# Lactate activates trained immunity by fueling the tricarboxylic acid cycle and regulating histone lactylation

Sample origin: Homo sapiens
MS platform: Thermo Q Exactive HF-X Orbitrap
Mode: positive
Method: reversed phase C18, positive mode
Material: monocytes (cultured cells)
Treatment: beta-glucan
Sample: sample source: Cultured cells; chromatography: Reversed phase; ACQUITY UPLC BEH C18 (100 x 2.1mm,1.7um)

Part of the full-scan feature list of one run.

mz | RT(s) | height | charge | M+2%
495.1844 | 187 | 2.7e4 | 2 | -
398.1407 | 187 | 1.9e4 | 1 | 9
428.1515 | 189 | 1.7e4 | 2 | -
475.6438 | 189 | 1.5e4 | - | -
464.7398 | 189 | 1.4e4 | 2 | -
475.8444 | 189 | 1.3e4 | - | -
475.0701 | 189 | 9.6e3 | 1 | -
562.2477 | 189 | 9.3e3 | 2 | -
434.1697 | 190 | 3.8e4 | 1 | 6
475.4432 | 190 | 1.5e4 | - | -
433.1923 | 190 | 9.2e3 | 1 | -
406.0963 | 191 | 1.3e4 | 1 | -
483.0315 | 191 | 2.0e4 | 1 | -
492.9044 | 191 | 1.2e4 | 3 | -
436.1378 | 192 | 1.3e4 | 1 | -
469.1052 | 192 | 1.9e4 | 1 | 11
408.1870 | 193 | 2.0e4 | 1 | -
471.6677 | 193 | 1.3e4 | 2 | -
474.1727 | 193 | 2.2e4 | 1 | -
408.2097 | 193 | 1.2e4 | 2 | -
394.1636 | 194 | 2.4e4 | 1 | 7
478.1484 | 195 | 2.1e4 | 1 | 5
444.2445 | 195 | 1.1e4 | 1 | -
450.1535 | 196 | 5.4e4 | 1 | 5
415.1873 | 197 | 2.8e4 | 2 | -
437.1516 | 197 | 1.5e4 | - | -
412.0145 | 197 | 9.2e3 | 1 | -
495.1210 | 198 | 1.1e4 | - | -
397.2183 | 198 | 1.3e5 | 3 | -
595.3242 | 198 | 2.0e4 | 2 | -
393.6977 | 199 | 3.4e4 | 2 | -
452.1691 | 199 | 2.3e4 | 1 | 7
410.5683 | 199 | 1.1e4 | 3 | -
543.2772 | 200 | 1.2e4 | 1 | -
445.2286 | 200 | 9.2e3 | 1 | -
408.1429 | 201 | 3.1e4 | 1 | 6
427.7339 | 201 | 1.9e4 | 2 | -
418.6939 | 201 | 2.1e4 | 2 | -
468.2448 | 201 | 9.6e3 | - | -
417.2449 | 201 | 9.2e3 | 1 | -
576.2637 | 201 | 9.0e4 | 2 | -
416.0608 | 201 | 1.1e4 | 1 | 19
462.0980 | 202 | 1.1e4 | 1 | -
480.2356 | 203 | 2.0e4 | - | -
479.9849 | 203 | 1.7e4 | 2 | -
631.1273 | 203 | 1.2e4 | 1 | -
575.9836 | 203 | 1.1e4 | 3 | -
423.2575 | 204 | 6.2e4 | 2 | -
564.2691 | 205 | 1.6e4 | 1 | -
420.5693 | 205 | 1.3e4 | 3 | -
550.2065 | 205 | 1.2e4 | 1 | -
570.2643 | 206 | 1.7e4 | 2 | -
466.7736 | 206 | 1.7e4 | 2 | -
391.1818 | 207 | 1.2e4 | - | -
406.2220 | 207 | 4.6e4 | 3 | -
497.9950 | 207 | 3.8e4 | - | -
497.7442 | 207 | 3.5e4 | 2 | -
447.1538 | 207 | 2.5e4 | 1 | -
640.7615 | 207 | 1.4e4 | 2 | -
503.2456 | 207 | 1.3e4 | 1 | -
505.2613 | 207 | 1.1e4 | - | -
449.2486 | 208 | 1.1e4 | 3 | -
463.2525 | 208 | 3.4e4 | 2 | -
596.3033 | 208 | 1.6e4 | 1 | -
396.5258 | 208 | 1.3e4 | 3 | -
457.2361 | 209 | 1.1e4 | 3 | -
449.8576 | 209 | 9.5e3 | 3 | -
551.1618 | 209 | 3.6e4 | 1 | 6
400.2240 | 209 | 1.6e4 | 2 | -
439.2119 | 209 | 1.5e4 | 3 | -
455.1954 | 209 | 9.4e3 | 2 | -
602.3053 | 210 | 1.2e4 | 3 | -
505.9260 | 211 | 4.6e4 | 3 | -
423.7312 | 211 | 4.0e4 | 2 | -
418.5414 | 211 | 3.3e4 | 3 | -
482.1796 | 211 | 1.5e4 | 1 | -
472.9277 | 211 | 1.5e4 | 3 | -
627.3084 | 211 | 1.2e4 | 2 | -
506.5945 | 212 | 1.8e4 | 3 | -
485.7450 | 212 | 1.6e4 | 2 | -
534.1862 | 212 | 1.1e4 | 1 | -
409.2074 | 212 | 1.2e4 | - | -
484.7554 | 212 | 1.0e4 | 2 | -
408.1428 | 213 | 9.3e4 | 1 | 5
580.2607 | 213 | 1.7e4 | 1 | -
436.1171 | 213 | 3.1e4 | 2 | -
401.2205 | 213 | 1.1e4 | 2 | -
434.2238 | 214 | 5.9e4 | 1 | 6
555.1416 | 214 | 2.2e4 | 1 | -
457.9047 | 214 | 1.4e4 | 3 | -
395.1555 | 214 | 1.3e4 | - | -
504.2812 | 214 | 1.3e4 | - | -
605.2230 | 214 | 2.6e4 | 1 | -
423.7550 | 214 | 1.4e4 | 2 | -
418.2077 | 214 | 1.2e4 | - | -
474.2645 | 214 | 3.3e4 | 2 | -
634.2455 | 215 | 3.8e4 | 1 | 6
596.9457 | 215 | 6.9e4 | 3 | -
394.8417 | 215 | 2.0e4 | 3 | -
460.2450 | 215 | 1.6e4 | 3 | -
396.1757 | 216 | 2.4e4 | 1 | -
468.7184 | 216 | 1.3e4 | 2 | -
498.7587 | 216 | 9.7e3 | 2 | -
462.2090 | 216 | 3.5e4 | 1 | 16
437.5487 | 217 | 3.4e4 | 3 | -
445.1381 | 217 | 2.8e4 | 1 | -
613.1165 | 217 | 1.1e4 | 1 | -
646.1603 | 217 | 9.7e3 | - | -
530.7635 | 217 | 1.6e4 | 2 | -
480.2083 | 218 | 1.6e4 | 1 | -
401.2499 | 218 | 1.5e4 | 1 | -
520.2247 | 218 | 1.0e4 | 1 | -
545.3040 | 218 | 9.3e3 | 1 | -
456.2811 | 218 | 9.4e4 | 1 | 3
478.1848 | 218 | 4.7e4 | 1 | 5
460.1742 | 218 | 2.7e4 | 1 | 6
535.8011 | 218 | 1.7e4 | 2 | -
497.2714 | 218 | 1.6e4 | 1 | -
543.2589 | 218 | 1.0e4 | 2 | -
417.1974 | 219 | 2.4e4 | 2 | -
520.2743 | 219 | 2.2e4 | 2 | -
420.8973 | 219 | 1.6e4 | 3 | -
637.1158 | 219 | 2.2e4 | 1 | -
454.1419 | 219 | 1.0e4 | - | -
394.1636 | 220 | 1.5e5 | 1 | 5
434.0776 | 220 | 1.3e4 | 1 | -
504.2295 | 220 | 1.0e4 | 1 | -
408.1428 | 221 | 3.4e4 | 1 | 5
563.2615 | 222 | 1.1e5 | 2 | -
501.2664 | 222 | 2.2e4 | 1 | -
450.1899 | 222 | 1.3e4 | 1 | -
612.5191 | 223 | 1.9e4 | 2 | -
485.2477 | 223 | 3.0e4 | 2 | -
622.0738 | 223 | 9.8e3 | - | -
457.2441 | 224 | 5.4e4 | 1 | -
509.1367 | 224 | 3.2e4 | 1 | 10
406.2002 | 224 | 2.2e4 | 2 | -
491.2350 | 224 | 1.1e4 | 2 | -
458.2603 | 224 | 1.0e4 | 1 | -
490.0085 | 224 | 6.5e4 | 2 | -
402.2129 | 224 | 2.7e4 | 1 | 23
632.8054 | 224 | 2.1e4 | 2 | -
454.1831 | 224 | 1.9e4 | 1 | -
622.3245 | 224 | 1.3e4 | 2 | -
426.2341 | 224 | 1.2e4 | 1 | -
392.2079 | 224 | 1.2e4 | - | -
612.2682 | 224 | 1.0e4 | 2 | -
412.1360 | 224 | 9.8e3 | 1 | -
490.2592 | 225 | 7.3e4 | - | -
490.7606 | 225 | 1.6e4 | - | -
642.3447 | 226 | 2.7e4 | 1 | -
444.2255 | 226 | 1.5e4 | - | -
569.0035 | 226 | 1.3e4 | - | -
436.1735 | 226 | 1.2e4 | - | -
572.2918 | 226 | 9.8e3 | 1 | -
426.1800 | 226 | 1.2e4 | 1 | -
474.2556 | 227 | 9.1e3 | - | -
412.1858 | 227 | 3.4e4 | 3 | -
415.2181 | 227 | 1.1e4 | 1 | -
529.2753 | 227 | 9.9e3 | - | -
568.7527 | 227 | 9.4e3 | 2 | -
531.2882 | 228 | 1.4e4 | 1 | -
632.3028 | 228 | 9.4e3 | - | -
506.1800 | 228 | 5.0e4 | 1 | -
488.1693 | 228 | 2.6e4 | 1 | -
617.3129 | 228 | 1.8e4 | - | -
428.5852 | 228 | 1.5e4 | 3 | -
446.1223 | 228 | 1.4e4 | 1 | -
449.7289 | 228 | 1.3e4 | 2 | -
588.2980 | 228 | 1.2e4 | - | -
559.6069 | 228 | 1.1e4 | 3 | -
465.2338 | 228 | 1.1e4 | 1 | -
455.2354 | 228 | 1.1e4 | - | -
454.9846 | 229 | 9.7e3 | 2 | -
476.1692 | 229 | 2.7e4 | - | -
393.2225 | 229 | 1.2e4 | - | -
498.7406 | 229 | 1.1e4 | 2 | -
624.7896 | 229 | 1.0e5 | 2 | -
404.9061 | 229 | 2.3e4 | 3 | -
598.7637 | 229 | 2.3e4 | 2 | -
452.1690 | 229 | 1.0e4 | 1 | -
630.8372 | 230 | 1.4e4 | 2 | -
520.7663 | 230 | 3.9e4 | 2 | -
589.2822 | 230 | 1.5e4 | 1 | -
574.2768 | 230 | 9.3e3 | 2 | -
403.1968 | 231 | 1.5e4 | 1 | -
614.3496 | 231 | 1.1e4 | 1 | -
437.2363 | 231 | 9.1e3 | 2 | -
448.1742 | 231 | 5.8e4 | 1 | 4
395.7076 | 231 | 3.1e4 | 2 | -
395.9585 | 231 | 2.5e4 | - | -
405.7264 | 231 | 1.2e4 | 2 | -
464.1691 | 231 | 9.5e3 | 1 | -
455.2001 | 231 | 2.2e4 | 3 | -
632.2874 | 231 | 2.2e4 | 1 | -
527.2750 | 231 | 1.7e4 | 3 | -
426.1928 | 231 | 1.3e4 | 2 | -
422.2553 | 231 | 1.0e4 | 2 | -
415.2543 | 231 | 9.8e3 | 1 | -
463.2219 | 232 | 1.8e4 | 2 | -
430.2290 | 232 | 1.2e4 | 2 | -
433.9168 | 233 | 2.3e4 | 3 | -
428.2497 | 233 | 1.6e4 | - | -
481.2750 | 233 | 1.1e4 | - | -
460.2760 | 233 | 9.7e3 | 1 | -
493.2290 | 234 | 3.6e4 | 1 | 6
527.2457 | 234 | 1.4e4 | 1 | -
508.1955 | 234 | 1.3e4 | 1 | -
640.6682 | 234 | 1.2e4 | - | -
394.7161 | 234 | 1.1e4 | 2 | -
412.1360 | 234 | 3.2e4 | - | -
409.2055 | 234 | 1.3e4 | 2 | -
639.9997 | 235 | 2.0e4 | 3 | -
454.1831 | 235 | 5.4e4 | 1 | 3
530.2930 | 235 | 4.3e4 | 1 | -
601.3339 | 235 | 3.4e4 | 1 | 5
503.2820 | 235 | 2.0e4 | 1 | -
457.5959 | 235 | 1.9e4 | 3 | -
405.7081 | 235 | 1.8e4 | 2 | -
603.2703 | 235 | 1.7e4 | 3 | -
510.2700 | 235 | 1.3e4 | 3 | -
422.2316 | 235 | 1.0e4 | - | -
551.2570 | 235 | 9.5e3 | - | -
411.1213 | 235 | 2.3e4 | 1 | -
403.1638 | 235 | 1.1e4 | 1 | -
391.1605 | 236 | 2.5e4 | 1 | -
612.7515 | 236 | 9.5e3 | 2 | -
450.7660 | 236 | 4.5e4 | 2 | -
408.1773 | 237 | 1.4e4 | - | -
459.2737 | 237 | 2.5e4 | 2 | -
511.4941 | 237 | 1.4e4 | 2 | -
511.7450 | 237 | 1.4e4 | 2 | -
627.3084 | 237 | 1.4e4 | 2 | -
415.2062 | 237 | 9.8e3 | 3 | -
529.7954 | 238 | 3.1e4 | 1 | -
401.2864 | 238 | 9.4e3 | 1 | -
396.1759 | 238 | 3.8e4 | 1 | -
516.7507 | 238 | 9.2e3 | 2 | -
429.2337 | 239 | 2.1e4 | 1 | -
486.7529 | 239 | 9.5e3 | - | -
402.2340 | 239 | 8.2e4 | 1 | 2
529.9788 | 239 | 2.3e4 | 2 | -
529.7278 | 239 | 1.6e4 | 2 | -
398.7129 | 240 | 3.2e4 | 2 | -
414.2340 | 240 | 9.6e3 | 1 | -
524.2895 | 240 | 6.3e4 | 3 | -
531.2822 | 240 | 3.8e4 | 3 | -
487.2549 | 240 | 1.0e4 | 2 | -
473.5818 | 240 | 9.8e3 | 3 | -
483.2319 | 240 | 9.7e3 | 2 | -
398.9637 | 241 | 3.2e4 | - | -
457.2239 | 241 | 1.3e4 | 2 | -
401.2304 | 241 | 1.3e4 | - | -
622.3109 | 241 | 9.6e3 | 2 | -
500.6104 | 241 | 1.1e5 | 3 | -
392.1810 | 241 | 3.5e4 | 1 | -
473.2475 | 241 | 1.7e4 | - | -
470.2478 | 241 | 1.7e4 | 2 | -
458.2353 | 241 | 1.3e4 | - | -
457.9847 | 242 | 1.1e4 | 2 | -
489.2662 | 242 | 1.2e4 | - | -
435.5706 | 243 | 1.3e4 | 3 | -
590.0313 | 243 | 1.1e4 | 2 | -
518.2820 | 243 | 1.0e4 | 1 | -
450.1899 | 243 | 5.8e4 | 1 | 5
509.2638 | 243 | 2.8e4 | 2 | -
451.5644 | 243 | 1.3e4 | 3 | -
427.2068 | 243 | 1.2e4 | 1 | -
557.2384 | 243 | 9.5e3 | - | -
506.1879 | 243 | 1.9e4 | 1 | -
571.6471 | 243 | 1.8e4 | 3 | -
462.2506 | 243 | 1.5e4 | 2 | -
421.7214 | 243 | 1.0e4 | 2 | -
415.7051 | 244 | 2.0e4 | 2 | -
532.2381 | 244 | 1.5e4 | 2 | -
515.2821 | 244 | 1.4e4 | 1 | -
504.1643 | 245 | 6.9e4 | 1 | 4
420.4710 | 245 | 2.5e4 | 2 | -
589.3551 | 245 | 1.1e4 | 1 | -
555.7307 | 245 | 9.5e3 | 2 | -
547.9687 | 245 | 4.0e4 | 3 | -
420.7217 | 245 | 2.1e4 | - | -
412.8781 | 245 | 1.9e4 | 3 | -
464.2246 | 245 | 1.2e4 | 1 | -
560.2922 | 245 | 3.0e4 | 3 | -
430.2290 | 245 | 1.5e4 | 1 | -
564.7976 | 245 | 1.2e4 | 2 | -
498.7587 | 245 | 1.0e4 | - | -
557.7837 | 245 | 9.8e3 | 2 | -
508.7719 | 246 | 2.1e4 | 2 | -
428.1988 | 246 | 1.7e4 | 2 | -
616.3653 | 247 | 1.4e4 | 1 | -
461.2601 | 247 | 1.0e4 | - | -
470.5717 | 247 | 2.3e4 | 3 | -
520.2039 | 247 | 1.5e4 | 1 | -
408.1774 | 248 | 5.8e4 | 1 | 18
397.1963 | 248 | 3.4e4 | 1 | -
544.2380 | 248 | 9.2e3 | 2 | -
426.4828 | 248 | 9.6e3 | 2 | -
400.1895 | 248 | 2.4e4 | - | -
402.1870 | 248 | 1.8e4 | 2 | -
392.1808 | 248 | 1.5e4 | 1 | -
602.2860 | 249 | 1.1e4 | 3 | -
521.9505 | 249 | 1.0e4 | 3 | -
410.1930 | 250 | 2.0e4 | 1 | -
459.7366 | 250 | 1.4e4 | 2 | -
492.2004 | 250 | 9.4e3 | - | -
460.2292 | 250 | 2.8e4 | 2 | -
493.1957 | 250 | 2.2e4 | 1 | -
401.2864 | 250 | 1.4e4 | 1 | -
469.7375 | 250 | 1.1e4 | 2 | -
439.1008 | 251 | 3.3e4 | 1 | -
642.8242 | 252 | 4.5e4 | 2 | -
426.7318 | 252 | 2.2e4 | 2 | -
514.2869 | 252 | 1.4e4 | 1 | -
510.9170 | 252 | 1.1e4 | - | -
436.2183 | 252 | 9.1e3 | - | -
463.7502 | 253 | 4.3e4 | 2 | -
559.2953 | 253 | 4.0e4 | 2 | -
510.5826 | 253 | 1.1e4 | - | -
404.1480 | 254 | 1.1e4 | 1 | -
405.1684 | 254 | 9.8e3 | 1 | -
498.2834 | 254 | 9.7e3 | 3 | -
472.7047 | 254 | 9.1e3 | 2 | -
545.2929 | 254 | 3.1e4 | 1 | -
417.1763 | 254 | 1.7e4 | 1 | -
585.7942 | 254 | 1.5e4 | 2 | -
510.0232 | 254 | 1.5e4 | 1 | 10
463.6104 | 254 | 1.0e4 | - | -
479.0934 | 254 | 1.0e4 | 1 | -
564.2848 | 254 | 9.7e3 | - | -
476.2383 | 254 | 1.6e4 | - | -
394.7180 | 254 | 1.2e4 | 2 | -
435.1869 | 255 | 4.4e4 | 1 | -
494.7506 | 255 | 1.4e4 | 2 | -
463.2182 | 255 | 1.4e4 | - | -
449.9806 | 255 | 1.7e4 | 2 | -
475.9875 | 255 | 1.5e4 | 2 | -
474.2555 | 256 | 3.7e4 | 1 | -
450.2312 | 256 | 1.7e4 | 2 | -
599.6385 | 256 | 1.2e4 | 3 | -
503.6383 | 256 | 9.2e3 | - | -
506.1799 | 257 | 1.6e4 | 1 | -
503.4381 | 257 | 1.6e4 | - | -
628.7943 | 257 | 1.5e4 | 2 | -
575.3029 | 257 | 1.3e4 | - | -
491.7546 | 257 | 3.1e4 | 2 | -
478.1849 | 257 | 2.6e4 | 1 | -
629.0450 | 257 | 1.9e4 | 2 | -
512.2787 | 257 | 1.8e4 | 3 | -
558.2767 | 257 | 1.7e4 | 3 | -
503.2375 | 257 | 1.2e4 | - | -
645.3444 | 257 | 1.0e4 | 1 | -
565.3138 | 257 | 1.0e4 | 2 | -
446.6010 | 257 | 1.0e4 | 3 | -
615.2741 | 258 | 2.4e4 | 2 | -
481.7371 | 258 | 1.1e4 | 2 | -
612.7950 | 258 | 4.2e4 | 2 | -
402.2115 | 258 | 1.5e4 | 2 | -
436.7208 | 258 | 1.4e4 | - | -
445.2286 | 258 | 9.9e3 | 1 | -
391.6925 | 258 | 9.7e3 | - | -
560.6962 | 258 | 9.2e3 | - | -
636.2964 | 258 | 5.8e4 | 3 | -
436.4700 | 258 | 1.4e4 | 2 | -
402.4623 | 259 | 1.2e4 | - | -
544.2563 | 259 | 9.5e3 | 2 | -
597.2874 | 259 | 3.1e4 | 1 | -
462.2504 | 259 | 1.7e4 | 2 | -
439.2194 | 259 | 1.4e4 | 2 | -
395.7314 | 259 | 1.4e4 | 2 | -
451.2180 | 259 | 1.3e4 | 1 | -
524.2224 | 259 | 1.3e4 | 2 | -
433.2473 | 260 | 8.6e4 | 1 | 5
449.2025 | 260 | 6.2e4 | 1 | -
579.7560 | 260 | 5.0e4 | 2 | -
645.8005 | 260 | 1.9e4 | 2 | -
560.8968 | 260 | 1.0e4 | - | -
416.5502 | 260 | 9.2e3 | 3 | -
391.2270 | 260 | 1.1e4 | 3 | -
411.7025 | 261 | 1.6e4 | 2 | -
576.5078 | 261 | 9.5e3 | - | -
545.2567 | 261 | 2.1e4 | 1 | -
459.7006 | 261 | 1.2e4 | 2 | -
540.0877 | 261 | 1.1e4 | - | -
410.1931 | 262 | 8.7e4 | 1 | -
407.2283 | 262 | 2.2e4 | 1 | -
542.8034 | 262 | 2.2e4 | 2 | -
540.2884 | 262 | 1.0e4 | - | -
565.1034 | 262 | 9.7e3 | - | -
400.2088 | 262 | 9.6e3 | - | -
392.8723 | 262 | 6.2e4 | 3 | -
407.2381 | 262 | 1.2e4 | 1 | -
599.6143 | 263 | 3.2e4 | 3 | -
588.8051 | 263 | 1.4e4 | 2 | -
476.2136 | 263 | 1.0e4 | 1 | -
420.5840 | 264 | 6.4e4 | 3 | -
545.2929 | 264 | 1.8e4 | 1 | -
639.6450 | 264 | 1.3e4 | 3 | -
514.7664 | 264 | 8.0e4 | 2 | -
